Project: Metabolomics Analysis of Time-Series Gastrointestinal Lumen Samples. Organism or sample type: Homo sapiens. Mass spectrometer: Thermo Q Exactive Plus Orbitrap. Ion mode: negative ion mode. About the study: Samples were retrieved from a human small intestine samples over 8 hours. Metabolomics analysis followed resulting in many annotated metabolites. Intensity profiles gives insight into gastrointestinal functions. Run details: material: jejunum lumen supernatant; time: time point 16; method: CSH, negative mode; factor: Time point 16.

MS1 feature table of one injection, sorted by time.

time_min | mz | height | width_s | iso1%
10.86 | 483.3266 | 1.5e5 | 4 | -
10.86 | 278.9382 | 1.5e5 | 3 | -
10.86 | 391.4285 | 1.3e5 | 2 | -
10.86 | 429.0129 | 1.2e5 | 17 | -
10.86 | 274.9708 | 8.8e4 | 5 | -
10.87 | 819.6383 | 3.3e5 | 4 | -
10.87 | 892.6789 | 2.2e5 | 4 | -
10.87 | 382.9142 | 1.5e5 | 4 | -
10.88 | 420.3217 | 2.3e5 | 4 | -
10.88 | 405.3028 | 1.8e5 | 6 | -
10.88 | 240.1048 | 1.6e5 | 3 | -
10.88 | 468.9686 | 8.7e4 | 6 | -
10.89 | 368.2460 | 3.8e5 | 10 | -
10.89 | 284.2668 | 2.7e5 | 8 | -
10.89 | 362.9809 | 2.3e5 | 3 | -
10.89 | 409.2899 | 1.4e5 | 3 | -
10.89 | 212.9261 | 2.9e5 | 4 | -
10.89 | 211.2268 | 2.8e5 | 4 | -
10.89 | 341.1265 | 1.6e5 | 4 | -
10.90 | 159.9742 | 3.7e5 | 102 | -
10.90 | 831.6560 | 2.0e5 | 7 | -
10.90 | 403.3055 | 1.6e5 | 4 | -
10.90 | 310.9013 | 1.5e5 | 8 | -
10.91 | 135.0343 | 2.8e5 | 11 | -
10.91 | 137.0260 | 2.7e5 | 6 | -
10.91 | 188.9703 | 1.4e5 | 22 | -
10.91 | 302.0878 | 8.7e4 | 6 | -
10.92 | 417.3207 | 1.5e5 | 5 | -
10.92 | 227.2007 | 1.4e5 | 19 | -
10.92 | 156.9425 | 1.4e5 | 2 | -
10.92 | 492.3610 | 4.7e5 | 10 | -
10.92 | 507.3721 | 4.2e5 | 10 | 20
10.92 | 325.1833 | 3.2e5 | 15 | -
10.92 | 141.0218 | 2.7e5 | 14 | -
10.92 | 619.4601 | 2.4e5 | 10 | 61
10.92 | 359.1524 | 2.2e5 | 3 | -
10.92 | 777.5911 | 1.9e5 | 7 | -
10.92 | 256.0821 | 1.8e5 | 6 | -
10.92 | 211.9281 | 1.6e5 | 3 | -
10.92 | 294.1784 | 1.5e5 | 4 | -
10.92 | 126.9961 | 9.1e4 | 4 | -
10.93 | 465.3242 | 2.5e5 | 4 | -
10.93 | 240.9445 | 2.0e5 | 5 | -
10.93 | 409.2901 | 8.7e4 | 3 | -
10.93 | 172.0964 | 8.6e4 | 11 | -
10.94 | 455.2492 | 1.3e5 | 5 | -
10.95 | 322.9475 | 1.4e5 | 20 | -
10.95 | 933.7246 | 2.3e5 | 5 | -
10.95 | 440.9478 | 1.9e5 | 4 | -
10.95 | 705.5513 | 1.3e5 | 8 | -
10.95 | 396.9703 | 1.3e5 | 8 | -
10.95 | 125.0416 | 1.2e5 | 4 | -
10.96 | 118.0283 | 2.2e5 | 7 | -
10.96 | 316.9772 | 1.5e5 | 3 | -
10.96 | 495.0048 | 1.2e5 | 6 | -
10.98 | 156.9795 | 1.7e5 | 2 | -
10.98 | 208.9335 | 1.9e5 | 3 | -
10.98 | 363.2561 | 1.6e5 | 12 | -
10.98 | 154.9947 | 1.3e5 | 6 | -
10.99 | 143.9899 | 1.8e5 | 3 | -
10.99 | 270.9744 | 1.4e5 | 2 | -
11.00 | 277.0274 | 1.6e5 | 4 | -
11.02 | 137.0260 | 2.5e5 | 5 | -
11.02 | 404.9507 | 1.4e5 | 12 | -
11.03 | 212.0960 | 2.3e5 | 5 | -
11.04 | 141.0212 | 2.9e5 | 8 | -
11.04 | 213.1347 | 1.7e5 | 17 | -
11.05 | 212.0460 | 1.8e5 | 4 | -
11.06 | 404.8962 | 1.3e5 | 3 | -
11.06 | 444.9834 | 1.3e5 | 9 | -
11.06 | 892.6794 | 2.8e5 | 5 | 51
11.06 | 262.9264 | 1.4e5 | 5 | -
11.07 | 148.1116 | 2.0e5 | 7 | -
11.07 | 1001.8047 | 1.5e5 | 4 | -
11.07 | 297.1521 | 1.4e5 | 11 | -
11.07 | 550.9733 | 1.3e5 | 2 | -
11.08 | 139.0055 | 5.3e5 | 6 | -
11.08 | 819.6380 | 3.0e5 | 4 | 71
11.08 | 141.0091 | 2.8e5 | 9 | -
11.08 | 135.0344 | 2.5e5 | 6 | -
11.08 | 450.3134 | 2.3e5 | 3 | -
11.08 | 465.3243 | 2.0e5 | 3 | -
11.08 | 445.3526 | 1.7e5 | 3 | -
11.08 | 508.3732 | 8.8e4 | 5 | -
11.08 | 508.3482 | 8.7e4 | 17 | -
11.09 | 481.3292 | 4.7e5 | 22 | -
11.09 | 891.6769 | 4.6e5 | 5 | -
11.09 | 344.1345 | 3.9e5 | 54 | -
11.09 | 933.7244 | 3.2e5 | 4 | 50
11.09 | 619.4605 | 3.0e5 | 3 | -
11.09 | 439.2824 | 2.4e5 | 3 | -
11.09 | 777.5911 | 2.2e5 | 5 | -
11.09 | 705.5516 | 2.0e5 | 2 | -
11.09 | 831.6564 | 1.6e5 | 3 | -
11.09 | 379.2673 | 4.1e5 | 6 | -
11.09 | 263.0118 | 2.7e5 | 9 | -
11.09 | 121.0279 | 2.4e5 | 4 | -
11.09 | 394.2866 | 2.1e5 | 4 | -
11.10 | 141.0460 | 3.5e5 | 21 | -
11.10 | 325.1833 | 3.0e5 | 14 | -
11.10 | 141.0216 | 2.8e5 | 9 | -
11.10 | 176.9824 | 2.4e5 | 5 | -
11.10 | 300.1253 | 1.5e5 | 6 | -
11.10 | 416.9523 | 1.5e5 | 3 | -
11.10 | 400.9814 | 8.9e4 | 5 | -
11.11 | 140.9998 | 8.3e5 | 47 | -
11.11 | 448.9954 | 2.3e5 | 16 | -
11.11 | 212.0483 | 2.0e5 | 6 | -
11.11 | 370.2428 | 1.7e5 | 4 | -
11.11 | 365.2662 | 1.6e5 | 5 | -
11.11 | 332.2696 | 1.5e5 | 3 | -
11.12 | 336.9632 | 2.9e5 | 26 | -
11.12 | 426.9320 | 2.7e5 | 8 | -
11.12 | 577.4131 | 2.9e5 | 5 | -
11.12 | 409.2900 | 1.4e5 | 5 | -
11.13 | 143.0197 | 3.7e5 | 20 | -
11.14 | 341.1264 | 1.2e5 | 3 | -
11.15 | 468.9685 | 1.4e5 | 14 | -
11.15 | 495.0048 | 1.4e5 | 7 | -
11.15 | 137.0260 | 2.4e5 | 5 | -
11.16 | 254.9601 | 6.1e5 | 195 | -
11.17 | 486.8991 | 1.6e5 | 5 | -
11.17 | 213.1322 | 1.5e5 | 4 | -
11.18 | 135.0344 | 2.2e5 | 5 | -
11.18 | 334.9495 | 1.5e5 | 10 | -
11.18 | 212.0503 | 1.8e5 | 4 | -
11.19 | 137.0260 | 2.1e5 | 2 | -
11.20 | 140.9857 | 3.7e5 | 19 | -
11.20 | 280.9777 | 2.2e5 | 9 | -
11.20 | 118.9680 | 1.8e5 | 5 | -
11.20 | 239.0948 | 1.8e5 | 5 | -
11.21 | 141.0090 | 2.8e5 | 9 | -
11.21 | 359.0302 | 1.4e5 | 17 | -
11.21 | 359.1522 | 1.6e5 | 10 | -
11.21 | 274.9707 | 1.3e5 | 6 | -
11.21 | 218.9625 | 1.1e5 | 2 | -
11.22 | 495.0045 | 1.4e5 | 17 | -
11.22 | 394.2619 | 1.3e5 | 38 | -
11.22 | 138.0181 | 1.3e5 | 6 | -
11.22 | 414.9974 | 1.3e5 | 9 | -
11.24 | 140.9841 | 3.7e5 | 6 | -
11.24 | 116.9270 | 1.7e5 | 10 | -
11.24 | 141.0218 | 3.1e5 | 9 | -
11.24 | 126.0909 | 2.1e5 | 3 | -
11.24 | 445.2204 | 1.9e5 | 2 | -
11.24 | 233.9229 | 1.4e5 | 3 | -
11.25 | 135.0344 | 2.6e5 | 8 | -
11.25 | 434.9799 | 1.5e5 | 4 | -
11.26 | 310.9012 | 1.5e5 | 2 | -
11.27 | 384.9701 | 1.6e5 | 4 | -
11.27 | 320.9700 | 1.2e5 | 5 | -
11.28 | 276.9420 | 2.7e5 | 82 | -
11.28 | 332.9948 | 2.2e5 | 5 | -
11.28 | 266.9623 | 1.8e5 | 5 | -
11.28 | 213.1364 | 1.1e5 | 4 | -
11.29 | 469.2104 | 8.7e4 | 6 | -
11.31 | 227.2007 | 1.3e5 | 9 | -
11.31 | 269.0875 | 1.8e5 | 3 | -
11.31 | 217.0381 | 1.2e5 | 12 | -
11.32 | 214.0801 | 8.4e5 | 3 | 15
11.32 | 215.0035 | 4.1e5 | 146 | -
11.32 | 141.0517 | 4.0e5 | 28 | -
11.32 | 141.0468 | 3.6e5 | 8 | -
11.32 | 394.2872 | 2.1e5 | 2 | -
11.32 | 198.9730 | 1.7e5 | 4 | -
11.33 | 212.0959 | 3.0e5 | 14 | -
11.33 | 819.6379 | 2.6e5 | 2 | -
11.33 | 373.0457 | 2.5e5 | 15 | -
11.33 | 522.9508 | 1.5e5 | 5 | -
11.33 | 605.0031 | 1.5e5 | 7 | -
11.33 | 470.2674 | 1.4e5 | 2 | -
11.33 | 391.4292 | 1.2e5 | 3 | -
11.34 | 212.0514 | 2.6e5 | 14 | -
11.34 | 209.0658 | 1.3e5 | 3 | -
11.34 | 211.2265 | 2.2e5 | 4 | -
11.34 | 156.9796 | 1.5e5 | 3 | -
11.34 | 352.9768 | 1.2e5 | 10 | -
11.34 | 334.9494 | 1.2e5 | 5 | -
11.34 | 396.9704 | 1.2e5 | 11 | -
11.35 | 141.0089 | 3.0e5 | 23 | -
11.35 | 300.1253 | 1.4e5 | 11 | -
11.35 | 277.0274 | 1.2e5 | 8 | -
11.36 | 208.9335 | 1.9e5 | 2 | -
11.36 | 456.0160 | 1.6e5 | 5 | -
11.37 | 480.9880 | 1.5e5 | 6 | -
11.37 | 359.9973 | 1.2e5 | 6 | -
11.37 | 366.9924 | 4.4e5 | 173 | -
11.37 | 290.1753 | 1.7e5 | 3 | -
11.37 | 405.3029 | 1.7e5 | 3 | -
11.37 | 286.9111 | 1.4e5 | 5 | -
11.37 | 159.9775 | 1.3e5 | 6 | -
11.37 | 316.9768 | 1.2e5 | 5 | -
11.38 | 142.0219 | 9.0e4 | 7 | -
11.39 | 445.3525 | 1.6e5 | 9 | -
11.40 | 211.2264 | 2.6e5 | 4 | -
11.40 | 135.0344 | 2.5e5 | 15 | -
11.40 | 577.4130 | 2.5e5 | 4 | -
11.40 | 126.0908 | 1.9e5 | 5 | -
11.40 | 430.9678 | 1.5e5 | 6 | -
11.40 | 440.9965 | 5.7e5 | 101 | -
